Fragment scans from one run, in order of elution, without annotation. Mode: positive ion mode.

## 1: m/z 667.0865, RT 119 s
622.029:100 623.036:15 540.009:13 475.986:3 477.996:3 541.007:3 621.775:2 602.019:2 624.030:2 266.936:2 415.960:2 558.002:2 393.975:1 542.031:1

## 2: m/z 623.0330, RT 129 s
540.006:100 623.033:87 477.990:44 558.018:33 393.970:25 475.993:23 455.988:21 415.971:16 331.952:15 413.974:15 541.010:13 351.961:10 289.942:9 457.986:7

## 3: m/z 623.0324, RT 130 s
540.006:100 623.032:84 477.990:36 558.016:34 475.992:22 393.971:22 455.988:21 415.971:15 413.976:14 331.951:12 541.010:11 351.960:8 289.942:8 457.980:8

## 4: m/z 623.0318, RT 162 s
540.005:100 623.032:96 477.989:38 558.016:34 475.993:22 393.971:21 455.987:20 415.973:15 413.977:12 541.008:11 331.954:10 351.960:10 289.945:7 457.976:6

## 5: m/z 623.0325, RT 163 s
540.006:100 623.031:82 477.989:40 558.016:33 475.994:24 393.968:23 455.986:21 415.970:14 413.975:14 331.953:13 541.008:12 351.961:10 289.944:8 457.984:7

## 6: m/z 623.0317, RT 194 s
540.006:100 623.032:88 477.989:43 558.014:31 393.972:26 455.989:25 475.993:24 413.978:15 415.973:14 331.954:13 541.007:12 351.961:9 457.984:8 289.941:7

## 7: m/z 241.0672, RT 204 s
172.086:100 216.078:100 198.065:67 170.070:22 145.072:17 200.077:15 173.085:13 118.063:13 180.067:11 198.032:10 136.909:9 152.071:8 130.062:8 190.097:8

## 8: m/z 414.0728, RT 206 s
374.031:100 330.042:36 356.012:26 373.049:24 375.036:22 392.045:15 212.110:14 226.017:12 316.032:12 391.066:12 276.032:12 278.018:11 392.018:11 312.029:11

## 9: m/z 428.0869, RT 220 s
373.046:100 327.040:17 387.058:15 369.013:13 345.045:13 374.049:12 355.033:9 343.042:9 328.051:6 371.053:6 329.019:6 405.073:6 388.064:5 346.028:5

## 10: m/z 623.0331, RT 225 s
540.004:100 623.031:95 477.988:43 558.018:39 393.970:28 475.993:24 455.986:20 415.971:19 331.953:17 413.977:16 541.008:13 351.959:11 289.943:9 478.984:7

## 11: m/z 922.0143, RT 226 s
922.016:100 790.012:2 677.957:2 790.984:2 565.944:1 458.542:1 805.730:1 729.909:1 259.046:1 299.124:1 512.000:1 853.899:1 622.041:1 651.877:1

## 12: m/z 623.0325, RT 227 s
540.005:100 623.032:83 477.990:41 558.018:34 475.994:27 393.969:21 455.987:21 415.974:16 413.976:15 331.954:12 541.007:10 351.957:7 289.942:7 457.983:6

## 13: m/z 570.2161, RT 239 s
552.233:100 184.072:35 532.188:33 148.001:29 518.260:29 126.016:27 517.216:27 534.200:27 237.123:26 561.724:25 257.092:24 177.119:22 524.218:21 149.142:21

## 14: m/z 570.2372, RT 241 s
570.240:100 552.230:15 536.254:5 553.229:5 518.252:4 184.077:4 516.193:4 500.231:4 554.228:4 148.007:4 225.114:3 554.277:3 506.217:3 534.210:3

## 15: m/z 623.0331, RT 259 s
540.007:100 623.032:99 477.989:42 558.017:32 393.970:26 475.995:22 455.988:19 413.975:15 415.969:14 331.954:11 541.010:11 351.959:8 289.944:7 287.948:7

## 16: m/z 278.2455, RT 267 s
219.176:100 203.145:15 220.173:13 149.015:11 233.134:7 156.979:6 187.113:5 219.057:5 97.066:5 120.010:4 152.011:4 203.117:4 206.920:4 95.044:4

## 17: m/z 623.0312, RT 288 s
623.032:100 540.006:94 477.988:38 558.015:32 455.985:22 475.992:21 393.970:20 413.978:15 415.970:13 541.010:13 331.952:11 351.955:7 457.983:7 559.021:6

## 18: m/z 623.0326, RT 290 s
623.030:100 540.005:96 477.989:39 558.016:33 475.993:22 393.969:22 455.987:19 413.976:14 415.970:13 331.953:13 541.008:12 351.957:8 289.942:7 457.982:6

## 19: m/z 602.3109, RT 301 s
287.137:100 271.107:57 269.127:40 288.140:38 227.118:33 602.312:28 272.114:25 270.126:17 228.120:12 253.096:10 210.089:9 289.143:7 254.088:6 285.120:5

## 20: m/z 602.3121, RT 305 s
602.311:100 271.098:23 287.139:17 226.013:17 269.122:15 169.988:12 568.757:8 227.111:8 599.284:8 600.296:8 323.276:7 280.025:7 596.265:7 341.275:7

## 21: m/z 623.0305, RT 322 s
540.006:100 623.031:85 477.989:39 558.015:31 475.990:24 393.969:23 455.987:21 413.976:16 415.974:15 331.954:14 541.012:12 289.944:8 457.978:7 373.963:6

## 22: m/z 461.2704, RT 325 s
119.086:100 135.081:47 363.306:23 119.058:16 145.085:15 381.319:15 107.088:12 133.064:10 215.182:9 175.147:8 183.142:8 173.137:8 131.085:7 157.100:7

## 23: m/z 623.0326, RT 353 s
623.033:100 540.006:100 477.989:41 558.016:34 393.970:24 455.984:23 475.992:20 413.978:16 415.975:15 541.010:13 331.951:10 351.956:10 353.957:7 457.985:6

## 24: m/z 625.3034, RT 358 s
622.029:100 625.301:71 623.033:36 297.122:33 339.169:16 583.256:14 540.007:10 298.127:8 584.259:5 340.169:4 477.997:3 299.132:3 558.019:2 475.992:2

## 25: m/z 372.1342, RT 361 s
327.075:100 328.083:30 233.036:29 251.042:15 153.074:12 322.983:10 152.062:7 340.977:6 329.062:6 329.085:5 234.037:4 153.042:4 135.004:4 199.039:4

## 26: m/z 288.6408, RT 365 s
256.002:100 240.099:53 274.010:33 214.938:32 184.071:24 270.967:21 252.953:16 237.992:15 240.956:14 181.024:14 124.998:12 257.009:10 232.946:9 164.984:9

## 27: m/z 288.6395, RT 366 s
256.003:100 240.098:58 270.966:44 274.011:28 214.942:27 184.070:26 252.954:23 226.881:13 255.964:11 124.999:11 257.010:10 276.021:10 255.946:10 121.100:9

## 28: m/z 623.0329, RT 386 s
540.006:100 623.031:97 477.989:42 558.019:34 475.995:24 393.973:23 455.988:19 415.965:15 541.003:12 289.941:11 413.976:11 331.954:10 457.978:8 351.958:8

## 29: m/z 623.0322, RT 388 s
540.007:100 623.031:90 477.988:46 558.015:33 475.994:26 455.988:26 393.967:22 413.974:18 415.972:17 541.011:16 331.953:13 351.958:9 184.075:7 289.945:7

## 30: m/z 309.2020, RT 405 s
309.198:100 221.149:15 111.112:7 130.972:6 150.974:6 218.863:6 114.948:5 147.159:5 199.147:5 107.081:5 170.916:5

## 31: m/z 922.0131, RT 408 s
922.016:100 301.141:56 302.136:7 302.091:4 564.833:4 382.746:4 556.893:4 790.007:4 124.987:4 736.993:3

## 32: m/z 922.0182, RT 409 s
922.015:100 301.141:33 302.146:6 184.076:5 790.009:4 278.911:3 627.514:3 577.515:3 747.897:3

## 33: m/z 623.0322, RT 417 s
540.005:100 623.031:88 477.986:39 455.986:32 558.019:25 393.971:21 415.973:19 475.994:17 541.003:15 331.951:13 413.983:12 413.960:10 351.961:9 457.984:7

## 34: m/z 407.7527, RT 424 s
335.164:100 355.191:77 353.177:35 336.173:22 163.020:22 333.152:22 337.182:21 184.073:19 356.197:18 181.030:17 347.192:13 334.171:12 334.148:11 354.192:11

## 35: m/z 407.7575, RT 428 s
335.166:100 355.188:64 163.014:34 336.169:32 333.156:29 353.178:24 124.999:21 337.185:20 181.017:18 356.194:17 184.073:17 181.037:16 241.061:16 347.186:16

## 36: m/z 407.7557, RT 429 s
355.192:100 335.163:78 184.074:46 353.176:39 333.159:26 337.180:22 163.013:22 256.007:21 356.198:20 351.171:20 239.039:17 336.169:17 347.184:16 181.024:15

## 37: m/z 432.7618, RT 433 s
359.167:100 163.018:31 184.075:20 357.158:20 360.163:13 125.000:12 359.106:11 199.012:11 109.104:10 215.035:9 184.994:9 203.050:9 211.012:9 387.192:9

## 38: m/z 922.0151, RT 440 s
922.009:100 158.968:6 301.142:5 185.079:5 324.994:5 281.004:4 302.131:4 789.932:4 578.523:4 470.732:4 504.353:4 577.515:4 723.453:4 598.487:4

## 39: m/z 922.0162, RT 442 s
922.018:100 184.076:15 146.979:10 301.135:10 782.543:8 324.999:6 503.333:6 790.003:6 487.181:6 303.079:5 478.212:5 506.338:5 783.549:5 325.987:5

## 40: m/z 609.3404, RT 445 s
609.338:100 283.268:10 184.075:8 607.312:5 607.346:4 150.134:3 576.205:3 398.360:3 164.133:3 184.046:3

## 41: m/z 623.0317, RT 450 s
540.005:100 623.032:94 477.984:49 558.015:39 393.972:25 475.993:24 415.971:20 455.973:19 331.953:17 413.975:15 351.960:14 541.015:13 289.941:9 457.987:8

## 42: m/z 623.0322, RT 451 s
540.003:100 623.035:97 477.990:45 558.022:35 393.969:27 455.988:26 475.989:25 415.972:22 413.978:19 331.955:19 541.008:14 352.950:9 351.961:9 245.935:8

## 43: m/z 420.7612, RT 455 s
335.168:100 163.016:25 336.172:21 333.159:21 355.189:17 125.001:15 337.181:12 256.000:11 340.220:10 241.053:10 184.068:10 359.152:10 226.930:9 189.007:9

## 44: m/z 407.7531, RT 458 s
355.191:100 335.161:42 163.014:34 353.185:24 184.072:20 337.176:20 181.025:18 336.177:18 333.159:18 125.000:15 356.196:14 356.170:13 257.082:11 351.160:11

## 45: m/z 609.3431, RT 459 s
609.337:100 327.226:51 283.257:12 607.331:10 328.234:9 328.199:5 355.182:5 184.071:4 311.302:3 327.142:3 606.434:3 550.753:3 301.136:3 187.149:3

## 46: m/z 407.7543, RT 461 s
355.192:100 335.165:55 163.015:50 353.179:39 337.180:30 333.149:21 356.196:20 124.998:18 250.180:17 181.032:15 184.070:15 336.169:14 351.162:11 354.194:11

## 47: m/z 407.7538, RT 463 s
355.193:100 335.163:75 163.016:38 353.178:38 337.180:29 356.196:20 333.150:18 336.171:18 330.038:17 327.160:16 181.028:15 184.072:15 125.000:13 351.158:11

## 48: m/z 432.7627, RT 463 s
359.164:100 124.998:42 184.073:37 163.016:28 360.169:25 241.071:18 357.157:16 227.026:12 158.960:12 213.028:10 355.187:10 105.069:10 375.209:9 363.199:9

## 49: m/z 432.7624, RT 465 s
359.167:100 163.016:65 360.170:33 357.163:23 178.981:22 184.069:19 186.996:14 359.115:14 355.144:13 229.029:13 125.003:12 241.062:12 152.962:12 235.028:12

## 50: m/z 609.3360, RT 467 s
609.335:100 283.267:17 607.322:8 184.075:6 301.140:5 311.298:4 284.264:4 359.161:4 478.332:4 505.313:3 200.947:3 336.166:3

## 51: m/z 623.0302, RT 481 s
540.006:100 623.031:80 477.990:35 558.019:29 393.968:27 475.995:26 413.974:20 415.974:20 455.986:19 331.953:13 289.944:12 478.986:10 541.007:9 351.965:9

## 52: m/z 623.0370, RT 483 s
623.033:100 540.004:98 477.990:47 558.016:31 455.986:26 413.977:22 475.996:22 393.967:18 415.977:15 351.956:11 457.986:11 541.012:10 331.956:10 287.954:9

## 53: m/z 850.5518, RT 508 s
146.983:100 782.564:71 184.070:57 723.499:40 599.498:36 783.576:24 577.518:24 724.473:18 504.342:17 783.522:15 784.565:14 147.985:12 600.499:12 780.510:11

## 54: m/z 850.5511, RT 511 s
146.981:100 184.074:57 782.572:42 599.505:40 723.497:38 783.572:34 780.554:23 783.510:20 600.517:15 721.479:13 724.483:13 597.488:11 575.497:11 601.509:10

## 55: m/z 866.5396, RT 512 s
146.981:100 808.585:76 749.499:46 625.515:41 809.582:29 626.529:17 603.516:14 750.516:10 804.553:10 751.512:10 184.075:9 604.541:8 810.566:7 621.474:6

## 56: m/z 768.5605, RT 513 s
184.072:100 627.543:29 164.009:26 341.303:20 146.984:18 628.532:12 185.075:9 226.951:8 120.963:8 203.182:7 167.987:6 606.559:6 603.534:5 766.552:5

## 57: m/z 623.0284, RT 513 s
540.007:100 623.031:91 477.986:41 558.012:35 393.967:26 475.991:23 455.982:19 415.972:18 289.942:16 331.957:15 539.936:14 413.971:14 351.957:14 541.010:13

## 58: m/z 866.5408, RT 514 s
146.980:100 808.585:91 625.513:68 749.501:46 809.585:35 808.539:30 603.532:20 626.518:18 184.072:14 750.507:12 805.539:12 810.601:11 621.478:9 782.559:8

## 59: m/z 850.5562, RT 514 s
146.980:100 782.567:55 723.490:38 783.564:32 184.071:31 599.505:26 504.351:16 780.560:14 724.453:14 577.531:13 723.429:12 721.480:11 600.494:11 724.490:11

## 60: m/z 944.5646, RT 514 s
808.585:100 146.983:58 809.586:52 625.510:47 749.506:41 626.522:21 749.445:19 625.465:16 750.479:14 750.534:14 325.010:11 810.577:11 809.490:11 336.913:10

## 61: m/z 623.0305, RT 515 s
540.003:100 623.034:81 477.991:40 558.013:33 475.993:29 393.969:27 455.988:23 331.954:22 413.978:19 415.970:17 289.946:14 373.961:12 541.006:12 457.974:9

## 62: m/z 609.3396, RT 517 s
609.337:100 200.949:15 283.262:11 607.311:5 607.467:4 255.234:4 283.191:4 208.893:3 336.911:3 284.252:3 606.515:3 325.111:3 184.056:2 148.990:2

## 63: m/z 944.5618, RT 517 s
808.578:100 146.982:44 625.521:37 809.581:36 749.522:30 626.521:19 603.543:18 810.587:15 750.521:15 809.509:14 751.521:9 749.425:9 600.505:9 146.932:8

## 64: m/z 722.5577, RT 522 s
722.553:100 184.075:18 361.280:9 134.996:7 666.476:7 186.147:6 312.842:6 720.613:6 378.913:6 301.138:5 98.919:5 211.101:5 248.126:5 308.285:5

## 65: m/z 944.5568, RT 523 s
808.583:100 146.983:65 809.591:59 625.517:48 749.521:39 808.502:22 810.584:19 626.517:19 625.468:15 603.538:15 226.950:14 750.514:12 216.934:9 806.549:9

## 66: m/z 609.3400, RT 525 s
609.338:100 283.258:15 200.949:10 607.322:6 158.966:2 575.285:2 606.350:2 255.219:2 473.765:2

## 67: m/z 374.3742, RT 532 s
374.378:100 283.264:7 372.331:6 165.160:5 107.067:5 372.241:5 234.222:4 284.269:4 283.235:4

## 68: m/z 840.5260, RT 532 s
184.072:100 146.981:50 782.564:40 599.494:18 216.924:14 721.482:14 808.595:13 577.526:12 723.495:12 226.948:12 783.594:11 749.523:10 218.918:10 783.548:9

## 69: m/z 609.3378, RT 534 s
609.339:100 283.263:15 200.950:12 607.333:5 255.227:3 284.275:3 158.972:3 607.507:3 393.310:2 216.920:2 284.245:2 176.050:2 200.916:2 607.396:2

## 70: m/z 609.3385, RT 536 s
609.343:100 283.259:21 200.954:20 216.920:7 607.344:7 270.966:6 447.348:5 218.917:4 210.913:4 158.967:4 283.220:4 607.395:3 591.186:3 226.909:3

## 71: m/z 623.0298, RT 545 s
623.035:100 540.007:73 477.988:48 558.016:41 475.990:39 226.949:24 455.985:23 415.975:22 393.967:21 413.972:20 540.998:19 331.957:19 216.919:18 287.950:12

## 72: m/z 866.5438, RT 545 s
146.980:100 808.584:90 749.515:49 625.505:44 626.512:27 216.920:25 809.586:20 200.947:16 750.496:16 627.519:15 810.576:14 603.548:12 603.507:12 226.953:12

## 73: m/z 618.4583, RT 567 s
560.495:100 561.505:37 539.995:30 218.919:26 216.917:25 477.984:23 393.968:17 558.007:15 158.962:15 475.979:15 455.974:14 208.887:11 226.954:11 391.959:9

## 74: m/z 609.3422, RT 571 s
609.340:100 607.488:32 200.950:16 216.921:13 283.258:11 607.337:8 607.383:8 208.893:6 135.002:6 226.948:5 570.398:4 218.917:4 206.896:4 176.066:4

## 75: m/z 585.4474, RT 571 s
585.448:100 583.488:5 216.925:4 206.889:3 226.949:3 134.991:3 402.321:2 120.986:2 583.437:2 283.238:2 190.924:2 177.050:2 175.073:2 583.387:2

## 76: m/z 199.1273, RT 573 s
181.114:100 182.114:33 169.079:31 123.035:15 173.043:11 154.058:11 143.063:10 153.086:8 153.035:7 137.071:7 169.039:5 155.058:5 183.107:5 156.086:5

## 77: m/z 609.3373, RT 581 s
609.338:100 200.951:36 283.263:35 216.921:21 607.464:16 176.052:10 135.001:9 284.269:9 158.963:8 208.896:7 607.323:7 226.937:6 341.094:6 226.913:6

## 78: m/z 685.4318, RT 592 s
685.430:100 216.923:1

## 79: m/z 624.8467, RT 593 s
622.025:100 226.949:47 216.920:27 540.007:22 623.026:22 158.965:17 393.970:12 558.032:10 352.886:8 415.941:7 218.914:7 415.974:7 413.986:6 621.828:6

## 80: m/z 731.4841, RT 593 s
687.440:100 686.434:60 688.439:24 689.450:5 216.922:5 685.437:4 226.952:4 218.922:3 552.333:3 689.385:2 551.333:2 495.251:2 158.956:2 686.234:2

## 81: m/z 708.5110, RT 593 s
495.264:100 551.323:93 607.390:76 496.269:44 663.450:41 607.349:33 552.317:32 608.393:29 439.196:22 216.921:17 664.419:16 639.478:15 553.327:14 226.947:14

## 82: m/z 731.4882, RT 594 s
687.440:100 686.438:58 688.446:25 685.440:6 686.321:6 495.268:5 216.924:5 689.451:4 663.433:4 551.313:4 226.950:4 687.204:3 268.965:3 552.301:2

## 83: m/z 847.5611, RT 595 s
185.114:100 685.437:48 686.437:21 186.116:13 685.362:12 687.435:10 216.923:9 188.164:6 146.981:6 686.324:4 135.003:4 187.121:4 226.955:4 176.063:3

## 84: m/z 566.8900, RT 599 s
226.952:100 158.965:66 264.271:65 265.273:14 252.263:9 175.033:8 284.288:6 282.275:6 283.271:5 280.938:4 467.413:4 116.877:4

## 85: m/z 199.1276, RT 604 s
181.115:100 169.080:31 182.115:13 154.052:10 149.981:8 173.033:8 153.088:6 106.074:6 169.028:5 123.039:5 183.102:5 154.095:5 95.065:5 150.973:5

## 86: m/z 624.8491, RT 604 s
622.029:100 226.951:56 216.920:39 158.965:29 540.013:23 623.039:16 218.923:11 226.912:10 621.928:9 558.011:9 477.988:9 539.953:7 475.996:5 283.273:5

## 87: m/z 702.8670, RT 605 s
226.951:100 158.965:34 216.923:13 227.957:6 362.915:6 294.947:4 294.899:3 222.974:3 175.036:3 380.954:3 176.069:3 634.900:3 247.023:3

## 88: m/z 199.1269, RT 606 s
181.113:100 169.079:18 169.044:14 182.118:13 181.071:11 154.052:10 153.084:9 148.978:6 153.050:5 183.109:5 112.113:4 185.131:4 158.948:4 123.034:4

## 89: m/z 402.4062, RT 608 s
402.402:100 311.295:18 132.987:13 185.111:12 117.957:7 266.076:7 355.208:6 359.133:6 216.913:6 336.977:6

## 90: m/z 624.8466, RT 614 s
622.029:100 226.951:32 216.923:27 158.966:24 540.002:16 623.026:14 558.023:7 218.914:7 475.986:5 477.975:5 540.991:4 247.936:4 351.966:4 455.996:3

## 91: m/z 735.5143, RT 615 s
667.524:100 668.530:56 669.536:20 226.955:8 270.975:7 216.914:6 602.553:6 667.334:4 667.376:4 677.393:4 268.969:3 329.231:3 200.945:3 674.501:3

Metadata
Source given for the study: animalia
Mass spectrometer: maXis
Preparation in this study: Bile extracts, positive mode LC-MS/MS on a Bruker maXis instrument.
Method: positive mode LC-MS/MS, maXis
Material: bile
Dataset: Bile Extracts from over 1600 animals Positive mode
